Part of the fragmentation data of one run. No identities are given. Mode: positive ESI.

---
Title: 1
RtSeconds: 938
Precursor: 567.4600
productMz: [214.0861,252.1278,264.2751,281.2865,290.1431,303.1192,310.2188,319.2657,319.9266,328.3271,348.2445,384.2082,404.4854,419.3892,499.3804,522.4857,532.5291,533.3384,563.4597,563.5807,564.5021,564.9132,565.3003,565.7544,567.4586]
ab: [15,23,21,11,16,11,10,6,9,12,12,9,18,16,15,7,9,15,25,21,28,8,18,10,1000]

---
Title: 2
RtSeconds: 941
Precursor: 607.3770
productMz: [156.0761,194.0957,208.1033,278.1922,279.1989,303.1808,322.1226,334.1210,335.1303,336.1325,337.1321,348.1425,387.1642,389.1683,471.2521,472.2590,473.2589,478.8784,495.8634,604.5552,605.3514,607.3784]
ab: [13,25,12,25,11,12,12,24,240,74,12,11,13,12,1000,308,32,12,11,11,13,890]

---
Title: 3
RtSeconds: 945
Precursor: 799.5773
productMz: [207.0196,225.0370,233.0490,236.1538,254.2985,289.2534,299.0540,301.0474,335.1539,363.2120,507.2697,535.3129,539.4061,542.4453,545.3998,581.1025,591.3816,597.3803,627.3492,656.3967,676.4601,691.5155,692.5209,693.5039,694.5226,718.5261,724.0386,756.5385,757.0220,757.5167,758.0368,796.4520,796.6192,796.8085,797.3198,797.5865]
ab: [80,46,67,51,46,58,72,67,82,51,46,46,58,58,46,46,51,48,77,55,51,1000,299,89,84,48,77,219,253,116,116,53,55,87,65,287]

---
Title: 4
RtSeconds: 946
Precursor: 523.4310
productMz: [231.1262,250.2587,254.1155,270.3301,279.1204,283.0318,284.9654,301.0585,312.3331,314.3077,343.2129,344.9928,391.2497,405.2037,414.2719,447.4399,449.3837,497.3265,497.5540,503.1291,506.4087,519.4449,520.4188,520.6078,521.1170,521.3207,521.4808,521.7429,523.4366]
ab: [22,23,12,18,40,11,12,36,51,30,31,37,18,22,33,26,18,19,34,18,33,27,38,14,22,41,20,10,1000]

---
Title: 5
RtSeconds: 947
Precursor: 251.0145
productMz: [174.0038,201.0145,206.8271,215.0385,216.0465,232.0963,234.7356,234.8040,235.9948,237.9842,238.1269,238.7766,251.0120]
ab: [198,140,52,105,215,145,47,41,1000,674,145,70,459]

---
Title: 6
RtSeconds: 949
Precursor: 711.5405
productMz: [226.0856,227.0643,278.1886,279.2162,311.1851,367.1222,378.0605,406.8864,425.2184,493.2691,495.2390,501.2863,510.4476,524.3525,541.4955,543.4404,552.3331,576.4865,581.3638,588.5482,602.5172,607.4073,608.3943,644.3179,663.4377,664.4443,668.4431,669.4488,694.5178,695.5261,706.5641,708.4426,708.5989,709.3966,709.5589,711.5391]
ab: [94,161,193,130,83,89,156,135,89,99,208,141,89,141,89,156,156,125,99,99,109,99,94,99,188,115,182,83,94,104,99,99,130,146,375,1000]

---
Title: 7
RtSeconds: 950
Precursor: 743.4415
productMz: [366.3775,377.2306,385.2459,408.4051,417.2250,427.2979,429.2766,463.3550,465.2917,475.1611,477.1642,492.3776,497.3549,498.3221,512.2350,544.3919,546.3718,554.4475,585.3594,633.4149,633.5272,634.5224,658.9512,661.6210,663.4423,675.6314,699.4149,701.4230,709.5325,721.3824,739.5682,739.8527,740.3269,740.6034,741.5898,743.4409]
ab: [30,48,56,45,38,53,58,30,45,48,43,45,40,38,38,53,66,111,68,33,38,30,43,43,73,58,43,63,61,35,73,48,96,63,116,1000]

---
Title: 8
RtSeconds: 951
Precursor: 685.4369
productMz: [240.9386,283.2570,298.9827,330.3168,352.0974,360.2538,366.2555,376.4139,379.4003,382.2490,383.9083,394.3196,400.3169,405.2550,406.3465,416.2880,471.2784,513.2310,515.4718,518.3849,537.4832,554.4175,571.4163,573.0937,575.3850,576.2722,577.3286,577.4511,579.3521,585.4747,601.3442,664.4607,667.6028,681.5275,683.5505,685.4445]
ab: [91,66,117,55,55,117,77,73,84,91,84,62,51,102,66,62,51,88,47,99,58,73,77,139,80,58,66,73,84,66,62,73,58,113,358,1000]

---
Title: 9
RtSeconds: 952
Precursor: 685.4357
productMz: [310.2188,315.2351,319.1860,347.2935,361.3072,415.0144,432.2534,435.2272,440.2552,463.2727,464.3847,475.1750,496.2751,513.3754,515.3849,559.3062,575.4658,577.4664,581.0257,610.7125,617.4734,636.3864,648.4488,659.3112,660.4410,666.5162,669.5972,670.5707,672.9499,681.3931,681.5928,681.9590,682.5610,683.5338,683.8914,685.4421]
ab: [90,63,78,67,51,67,82,63,86,55,63,71,82,102,67,51,55,102,51,86,102,90,157,63,82,47,63,55,90,78,149,102,71,239,90,1000]

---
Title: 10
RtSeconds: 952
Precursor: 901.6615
productMz: [212.1319,236.1342,247.1324,265.1670,275.0670,279.1204,284.2664,307.1724,363.8927,388.1666,430.2149,524.2795,532.1320,560.0602,644.1285,645.3425,654.1981,679.4310,711.5544,725.4114,728.5051,737.6351,766.6541,769.4143,780.9459,792.8907,795.6394,818.4926,829.7283,844.3530,853.7701,874.3248,897.6044,899.2673,899.7421,901.6603]
ab: [27,25,17,17,22,37,19,17,34,22,19,20,22,21,43,18,18,19,22,18,24,19,24,17,17,27,21,20,24,17,19,35,38,23,18,1000]

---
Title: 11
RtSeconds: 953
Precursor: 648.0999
productMz: [158.1295,216.1805,255.2345,359.2383,421.2318,440.2552,462.3401,471.2508,507.1262,520.4188,537.3945,541.3917,555.7090,562.4614,565.8378,571.1116,577.3439,578.4319,586.4932,591.5521,591.9708,601.5318,606.4196,617.9804,633.4951,633.6395,641.0583,642.3178,643.4492,644.5168,644.9862,645.0995,645.5056,645.7473,646.5061]
ab: [24,39,31,34,48,39,39,27,41,24,44,46,58,24,22,39,36,36,39,46,27,53,34,90,77,36,22,27,19,31,19,34,1000,22,218]

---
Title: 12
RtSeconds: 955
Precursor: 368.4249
productMz: [174.1254,234.0427,240.1773,240.2663,244.1053,246.0213,248.1355,280.3037,284.2986,299.0599,324.3190,340.3083,344.1645,347.1866,366.2921,366.4168,368.4218]
ab: [40,45,66,47,42,28,70,38,49,47,202,16,59,28,31,21,1000]

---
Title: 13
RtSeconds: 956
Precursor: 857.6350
productMz: [227.1892,292.9294,310.9377,336.9769,396.2967,441.3258,445.2582,455.3899,478.2927,512.1340,554.4325,573.3684,601.2192,603.3937,606.4824,682.5251,687.5971,690.3578,692.5034,725.5720,735.5071,735.9739,757.0650,768.5261,786.0668,813.0670,832.8895,848.4886,853.7036,853.9564,854.1920,854.5770,854.6948,855.2914,855.6076,857.6338]
ab: [21,24,12,12,22,20,21,12,34,17,14,20,21,20,17,13,19,13,24,25,20,23,14,17,28,18,16,13,14,20,17,16,29,24,24,1000]

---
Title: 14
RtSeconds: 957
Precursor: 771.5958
productMz: [227.1988,277.1006,317.2074,360.2780,371.2252,387.2755,417.3422,445.3255,477.3591,487.3128,526.4126,543.3810,577.3515,591.3816,600.2974,600.6097,601.4224,639.4454,659.4913,661.2768,662.4904,663.2453,671.4459,689.5207,705.5244,709.7532,719.4661,726.7856,728.4019,733.7103,747.2574,747.5374,766.3364,767.6237,769.5807,771.5954]
ab: [12,8,13,10,15,8,10,8,13,9,14,12,12,10,8,10,8,9,8,8,10,12,15,14,13,12,15,10,10,19,11,16,13,8,28,1000]

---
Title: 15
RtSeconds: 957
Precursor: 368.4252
productMz: [206.0486,238.8849,240.1675,260.1462,272.0411,284.3016,285.3099,285.8808,293.1040,321.1478,324.3185,365.1785,368.4242]
ab: [57,23,44,52,73,140,86,26,62,18,145,60,1000]

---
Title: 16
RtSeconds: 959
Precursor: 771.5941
productMz: [231.1941,244.1253,288.9500,334.2443,359.0450,377.2182,413.1077,423.2228,439.1858,488.6928,517.3549,530.3983,550.2975,551.3149,564.4436,574.8958,600.5004,630.5464,636.9172,662.5560,665.4470,686.4108,688.7175,690.5086,697.5954,705.5261,710.5686,717.0232,740.6332,751.0959,753.6137,767.6836,768.7735,769.1716,769.5772,771.5995]
ab: [43,32,43,33,29,32,29,38,43,29,25,22,35,27,32,49,38,22,48,24,38,25,21,29,32,165,41,35,30,38,33,25,43,30,46,1000]

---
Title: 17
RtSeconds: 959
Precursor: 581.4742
productMz: [280.2504,282.2923,300.1743,306.2793,342.3457,464.2336,471.3199,481.4625,557.7997,563.3991,565.5649,577.5124,579.4380,581.4664]
ab: [162,127,134,183,141,141,148,113,63,56,162,120,359,1000]

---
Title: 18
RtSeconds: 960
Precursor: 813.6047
productMz: [208.0941,304.2856,345.1585,405.3192,417.3422,418.3194,447.2512,469.2464,477.0110,493.0143,495.2674,497.3549,505.2044,531.4264,532.0143,557.3632,577.5124,680.6113,684.4415,705.5298,706.5231,707.5441,709.5468,719.4319,731.1743,747.5886,771.5154,783.5488,785.4056,799.6901,809.5162,811.3774,811.6324,811.8157,812.0312,813.6071]
ab: [23,44,38,26,21,39,27,27,23,24,35,29,21,27,51,26,38,29,24,215,96,21,40,23,31,24,24,23,23,24,24,27,36,38,31,1000]

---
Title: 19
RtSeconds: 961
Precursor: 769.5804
productMz: [263.1157,270.1310,304.1523,310.2749,345.1704,365.9994,369.2995,403.2173,403.9600,430.2810,445.2582,476.3569,477.3312,478.9900,491.0630,496.2893,500.4303,513.3320,613.5356,625.9290,642.4471,662.5560,682.4918,704.4138,705.5353,728.0062,734.6948,738.3797,740.3036,750.5195,765.6130,766.2251,766.5245,767.2013,767.5629,769.5795]
ab: [20,11,20,20,21,24,14,11,13,11,12,14,15,16,13,20,12,29,14,12,14,13,13,11,34,22,11,15,16,11,13,17,12,18,15,1000]

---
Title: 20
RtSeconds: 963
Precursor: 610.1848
productMz: [168.0600,239.1015,240.0935,241.0772,266.9962,267.9979,281.0576,282.2816,283.0318,284.2556,285.0067,286.0144,299.0618,300.0628,301.0618,344.9792,355.0684,356.0709,357.0741,358.0673,359.0226,373.0762,384.9457,400.9860,401.9798,415.0335,416.0364,419.0007,419.9890,489.0592,490.0637,577.1395,607.3642,607.4954,608.3784,608.4907]
ab: [56,254,51,60,139,67,104,81,62,58,228,63,319,78,56,132,1000,236,109,90,49,127,62,138,85,145,53,162,69,69,56,56,83,271,67,374]

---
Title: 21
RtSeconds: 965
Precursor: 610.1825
productMz: [197.0179,221.0848,222.0978,239.0968,245.0324,267.0074,268.9797,281.0513,282.0423,282.2709,283.2785,285.0085,299.0675,300.0639,301.0758,303.2080,308.2906,311.2975,326.9656,344.9853,355.0712,356.0660,371.1024,386.0220,397.8591,400.9887,418.9875,469.3569,480.5119,485.0920,489.0666,526.4857,593.6159,607.3657,607.5067,608.4800]
ab: [88,393,88,205,88,109,96,151,121,121,113,226,364,84,134,84,100,113,113,113,1000,193,105,125,113,167,544,113,88,96,113,100,92,243,176,138]

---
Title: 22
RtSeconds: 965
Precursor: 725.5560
productMz: [205.0433,244.1352,263.1777,268.1336,297.2437,318.2528,412.2012,469.3154,471.2923,487.3036,488.3077,489.3120,490.3185,497.3407,569.3160,571.3137,593.5234,619.5502,625.3778,631.0748,639.4866,642.4794,645.1320,650.8599,681.4443,682.4363,683.4254,684.4207,685.4398,686.4474,691.2458,695.6606,703.5175,723.4098,723.5829,725.5554]
ab: [20,19,20,22,20,21,18,18,21,107,23,29,23,21,31,19,18,19,23,18,21,25,24,22,23,52,68,102,79,54,18,22,27,35,30,1000]

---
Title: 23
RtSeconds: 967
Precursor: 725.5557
productMz: [187.1329,257.1220,283.1283,286.9704,354.1698,415.3131,433.3276,469.3016,487.2937,488.3170,489.3073,490.2864,499.3187,531.4791,552.3331,554.4025,567.3096,569.4219,607.0790,613.4882,618.5367,641.5103,647.8386,656.5385,663.4698,681.4597,683.4164,684.4120,685.4380,686.4446,687.4492,689.7885,723.1984,723.5715,723.7427,725.5524]
ab: [64,39,37,43,43,37,64,47,253,47,226,45,47,47,41,68,47,47,37,43,51,51,37,39,64,62,144,107,339,228,55,39,55,138,66,1000]

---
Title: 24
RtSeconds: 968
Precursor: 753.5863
productMz: [246.0613,247.0522,281.2437,336.2751,344.9809,362.2408,403.1148,427.2847,438.4514,495.0121,499.3614,501.3576,537.3058,542.2968,636.5311,649.5271,665.5292,671.4955,685.3925,686.4275,688.5836,693.3423,705.5817,707.3777,709.3866,710.4156,711.3845,720.4069,734.7639,748.1115,748.6521,749.5550,749.9783,750.5021,751.5914,753.5862]
ab: [19,43,43,29,17,48,24,48,36,35,33,24,21,17,36,28,35,35,24,24,28,28,19,19,38,38,24,28,24,19,26,33,36,78,159,1000]

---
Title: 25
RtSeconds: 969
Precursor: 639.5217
productMz: [225.0325,253.0294,278.2797,282.2816,283.2678,284.2664,311.3088,339.2039,380.2451,386.8491,398.3551,412.3177,426.0075,427.0080,497.4118,503.3149,531.5439,532.4555,533.5004,535.1064,565.4739,565.6255,569.4067,575.4615,587.8834,595.0612,620.5978,636.1645,636.5607,637.4971,639.5151]
ab: [19,22,17,14,23,19,13,17,20,12,13,13,16,16,16,21,16,11,12,13,16,16,9,13,14,23,14,25,78,12,1000]

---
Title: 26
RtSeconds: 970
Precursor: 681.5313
productMz: [60.0294,227.1988,254.8986,302.2874,363.3943,375.4498,397.6557,426.3628,430.3471,454.3295,463.7942,488.2842,489.4822,506.3943,546.4910,575.4615,575.8285,576.5018,578.5085,579.4595,609.5159,615.0049,615.5176,633.8963,652.7640,661.6375,667.5534,677.3059,677.5537,678.5175,678.6866,678.8372,679.2981,679.5255,679.9296,681.5324]
ab: [17,30,20,31,28,24,23,27,15,36,21,13,31,24,28,26,13,23,20,24,24,38,19,36,42,16,36,13,21,32,50,16,15,38,34,1000]

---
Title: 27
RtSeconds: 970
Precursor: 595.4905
productMz: [282.2730,285.9994,289.9151,312.8966,325.2044,331.8478,379.1272,380.0959,401.7083,449.3431,467.8252,514.3869,552.1534,552.7077,555.4536,564.5496,589.4454,591.6141,592.3275,592.5244,593.2898,593.9887,595.4869]
ab: [126,36,90,32,58,61,83,58,25,32,58,72,36,36,68,40,25,36,58,94,50,50,1000]

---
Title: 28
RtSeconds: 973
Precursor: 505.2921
productMz: [200.0627,211.0656,234.0817,250.0369,262.1756,278.1414,282.1852,290.1431,292.1220,308.1675,318.1732,327.9114,335.1889,340.2143,357.2836,358.2144,359.2020,361.1861,368.1733,376.2276,377.0696,382.1866,393.3455,403.2429,410.3397,445.3255,471.3042,472.3068,473.2983,474.3139,501.8002,502.3080,502.3912,502.8431,503.2871,505.2961]
ab: [197,164,492,131,172,148,221,164,139,229,188,164,246,205,164,271,213,172,188,254,139,148,139,139,180,205,1000,672,541,148,156,213,172,197,475,549]

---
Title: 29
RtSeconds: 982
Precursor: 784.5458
productMz: [225.0612,251.0321,254.0952,327.0761,328.0846,383.1450,384.1511,439.1998,440.2159,495.2653,496.2692,496.9001,551.3286,552.3355,553.3389,559.6379,583.4559,607.3901,608.3962,609.4058,615.6532,646.2496,663.4544,663.8364,664.4542,665.4634,666.4833,685.4484,687.4299,701.4056,714.6525,744.5242,757.4509,780.6152,781.5912,782.6614]
ab: [46,68,58,58,73,148,51,197,36,667,231,39,788,102,68,54,54,1000,467,44,46,51,676,44,224,73,54,49,39,56,61,88,46,54,56,58]

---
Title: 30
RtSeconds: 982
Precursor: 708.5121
productMz: [147.1140,217.1751,218.1532,252.1784,257.9097,327.0764,383.1365,384.1312,385.1458,417.2510,439.2053,440.2058,471.1539,495.2696,496.0096,496.2663,497.2691,550.6378,551.3279,552.3335,553.0974,553.3154,576.3334,601.4900,604.8038,607.3908,608.3975,609.3975,640.4129,662.8842,663.4517,664.4584,665.4592,666.4747,705.5794,706.5603]
ab: [33,25,28,28,44,41,125,53,36,26,459,196,35,842,24,363,53,38,831,398,26,60,26,24,27,917,412,107,25,24,1000,379,79,31,44,29]

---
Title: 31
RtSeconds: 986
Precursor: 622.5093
productMz: [222.0019,232.9225,245.9513,256.2744,263.1674,290.3060,332.3822,341.3557,351.9539,353.3545,366.3897,382.3487,391.9435,394.1804,404.4085,457.9781,530.6625,531.1031,531.3382,537.3945,539.9688,559.0349,563.5504,572.8038,579.9352,584.5342,607.5503,618.1864,618.4717,619.2170,619.4178,619.8774,620.5446,620.8361,622.5099]
ab: [131,64,64,54,88,24,34,57,47,64,57,77,40,61,57,91,30,30,24,57,24,27,37,30,67,61,27,40,34,34,236,44,47,27,1000]

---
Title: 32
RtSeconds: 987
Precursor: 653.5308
productMz: [49.9165,272.2620,301.2133,311.3200,340.3553,346.1896,412.3047,474.4944,476.3569,487.4113,492.2503,518.2978,545.5079,587.0027,603.8009,622.5526,648.9261,649.9658,650.4210,651.3502,653.5297]
ab: [16,32,46,32,42,60,60,20,40,24,26,54,64,38,14,22,92,18,34,66,1000]

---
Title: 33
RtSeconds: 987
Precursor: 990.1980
productMz: [297.1009,325.0550,325.2044,328.1462,329.1708,333.2311,354.1818,373.0944,393.1559,467.3428,476.8300,653.9861,669.1849,671.3138,686.4776,735.0750,742.7164,749.3848,758.5565,802.6672,814.5763,815.0858,815.5226,871.3680,874.5698,915.0104,922.0425,927.1014,984.2623,985.3026,986.2632,986.4634,987.2738,987.7201,988.2708,990.1942]
ab: [46,43,46,80,80,68,74,37,74,34,97,60,54,63,40,46,43,68,54,48,57,54,94,48,71,68,103,57,37,57,37,48,117,46,57,1000]

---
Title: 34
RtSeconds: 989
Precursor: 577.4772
productMz: [374.9436,385.1708,423.2359,468.4044,475.4113,488.2842,531.4557,535.3276,551.8987,557.3933,559.4117,573.4600,574.4160,575.0334,575.3925,577.4692]
ab: [77,81,71,30,40,47,37,54,54,51,71,57,71,27,84,1000]

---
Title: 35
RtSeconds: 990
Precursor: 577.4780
productMz: [190.9630,260.1565,282.2709,295.0607,317.1620,341.2968,373.1683,385.1833,400.9803,453.4875,459.0018,489.3553,538.4146,539.3912,552.2432,558.9144,559.5475,560.5582,574.4386,575.0486,575.1797,575.3904,575.5621,577.4744]
ab: [27,64,59,66,34,74,20,29,39,17,81,25,29,42,20,59,32,17,125,39,17,96,34,1000]

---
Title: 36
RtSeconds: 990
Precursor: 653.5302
productMz: [278.2903,302.2653,311.2863,320.1775,366.1579,367.8432,377.1191,382.9098,399.2972,400.3168,464.9481,490.7947,503.9015,520.5205,539.2432,543.4850,546.4612,548.1016,551.9587,567.4918,569.4828,606.6550,616.9508,647.7900,648.8937,649.5095,650.1934,650.3884,650.8925,651.5319,651.7222,651.9662,653.5350]
ab: [36,89,30,56,62,59,92,33,76,82,49,89,30,92,39,43,86,59,39,36,99,66,56,62,30,76,30,49,36,43,36,79,1000]

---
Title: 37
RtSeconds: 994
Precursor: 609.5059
productMz: [236.2322,270.8963,283.2633,323.8379,355.0701,418.9715,428.1812,437.3042,480.9591,520.2588,523.3895,548.3553,564.2468,586.5395,603.1902,604.6627,605.3997,605.9644,606.1057,606.3803,606.8278,607.1733,607.3638,607.5091,609.5144]
ab: [30,17,83,17,27,13,30,19,24,31,16,20,13,25,22,20,16,16,11,24,22,16,49,60,1000]

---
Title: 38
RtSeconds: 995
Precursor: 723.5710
productMz: [159.0285,381.3771,383.1422,405.8455,425.9154,438.0644,439.2044,495.2733,496.2751,551.3176,552.3298,553.4123,559.3816,569.3307,607.3976,608.3990,609.4214,619.5421,659.1802,663.4496,664.4581,665.4694,675.5485,680.4117,685.4354,686.1516,686.4394,687.2127,687.4403,698.9767,703.4479,719.5940,720.5534,721.4152,721.5796,723.5695]
ab: [19,28,34,19,14,18,32,48,29,38,20,18,15,18,30,22,22,18,17,47,21,21,15,18,1000,22,245,19,22,17,44,17,30,25,92,397]

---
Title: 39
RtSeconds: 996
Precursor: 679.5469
productMz: [224.1250,278.1840,307.0384,310.2974,348.1018,371.2252,386.0972,400.1383,406.3594,418.8150,439.2091,488.4814,492.3210,495.2569,539.3912,551.3210,552.3181,565.3678,569.2850,571.0355,589.4300,593.4761,607.3760,616.0012,621.5033,639.4131,640.9292,663.4693,664.4607,675.4326,676.5162,676.7939,677.1313,677.4598,677.9605,679.5506]
ab: [76,128,100,90,55,69,69,93,86,80,100,90,55,135,73,135,55,80,93,59,97,73,73,62,93,62,93,59,76,80,90,156,66,156,114,1000]

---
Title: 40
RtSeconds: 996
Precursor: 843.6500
productMz: [164.9427,182.0922,266.9658,284.2772,335.1306,339.1804,396.1318,409.2557,442.2905,444.3171,512.8844,526.3834,557.4083,587.4044,588.4244,600.7504,601.3911,683.6413,699.6003,729.4861,733.6224,734.5551,736.6658,737.6523,761.9487,777.5106,786.6745,815.5955,822.5096,828.6270,839.4700,839.8322,840.3545,840.8383,841.6346,843.6508]
ab: [19,14,29,12,13,13,23,14,12,12,17,17,15,23,23,18,13,13,13,18,15,20,13,18,15,14,17,20,20,14,13,18,19,14,29,1000]

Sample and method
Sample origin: Cyanobacteria
MS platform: microTOF LC
Preparation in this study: Crude extracts and 75% and 100% MeOH fractions after C8 chromatography; analysed by LC-MS on a microTOF LC instrument.
This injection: material: culture extract; method: microTOF LC; setting: freshwater
Dataset: Freshwater Cyanobacteria Crudes and Fractions University of Hawaii at Manoa
Keywords: Freshwater Cyanobacteria
